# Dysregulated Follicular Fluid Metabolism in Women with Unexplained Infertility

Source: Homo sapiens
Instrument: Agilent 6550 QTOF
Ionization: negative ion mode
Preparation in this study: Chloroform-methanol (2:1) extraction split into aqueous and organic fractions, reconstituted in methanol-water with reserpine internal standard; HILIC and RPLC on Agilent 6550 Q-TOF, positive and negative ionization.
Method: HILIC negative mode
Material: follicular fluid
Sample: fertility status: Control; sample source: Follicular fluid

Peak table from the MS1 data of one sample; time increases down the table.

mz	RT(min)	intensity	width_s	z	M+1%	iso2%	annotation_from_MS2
124.8898	4.08	1.5e3	59	-	-	-
208.9528	4.11	1.8e3	38	-	-	-
198.9233	4.11	1.3e3	12	-	-	-
167.0188	4.11	1.2e3	62	-	-	-
115.0193	4.16	3.7e3	30	-	-	-
256.0919	4.16	2.1e3	16	-	-	-
208.9816	4.16	1.7e3	28	-	-	-
274.1027	4.20	1.6e4	16	1	13	-	C10H16N3O6-
146.9809	4.20	7.5e3	29	-	-	-
296.0844	4.20	4.8e3	14	1	14	-
148.9784	4.20	2.8e3	27	-	-	-
145.0596	4.20	1.9e3	18	-	-	-
272.0878	4.20	1.4e3	21	-	-	-
252.9774	4.23	4.9e3	25	1	11	-
103.9186	4.23	4.4e3	25	-	-	-
221.0110	4.23	4.0e3	11	-	-	-
128.0338	4.23	2.6e3	18	-	-	-
293.0311	4.23	1.1e3	13	-	-	-
187.0409	4.25	2.2e5	19	1	6	1
186.0440	4.25	5.0e4	19	-	-	-
201.0362	4.25	4.4e4	18	1	6	-
307.0327	4.25	1.6e4	18	1	11	-
231.9654	4.25	7.6e3	17	-	-	-
263.0061	4.25	5.6e3	23	1	16	-
291.0550	4.25	2.3e3	18	1	28	-
187.9764	4.25	2.0e3	17	-	-	-
188.9104	4.25	1.8e3	23	-	-	-
203.0121	4.26	4.3e3	18	1	9	-
221.0082	4.26	3.8e3	14	-	-	-
240.9682	4.26	3.3e3	18	-	-	-
242.9654	4.26	1.8e3	17	-	-	-
419.0461	4.26	1.4e3	15	-	-	-
119.9136	4.26	1.3e3	20	-	-	-
232.9729	4.29	3.6e3	16	-	-	-
205.0149	4.29	2.0e3	20	-	-	-
186.9128	4.29	1.7e3	30	-	-	-
254.9748	4.33	2.2e3	18	-	-	-
178.9178	4.33	2.1e3	29	-	-	-
254.9774	4.40	1.8e3	10	-	-	-
157.0087	4.42	2.7e3	32	-	-	-
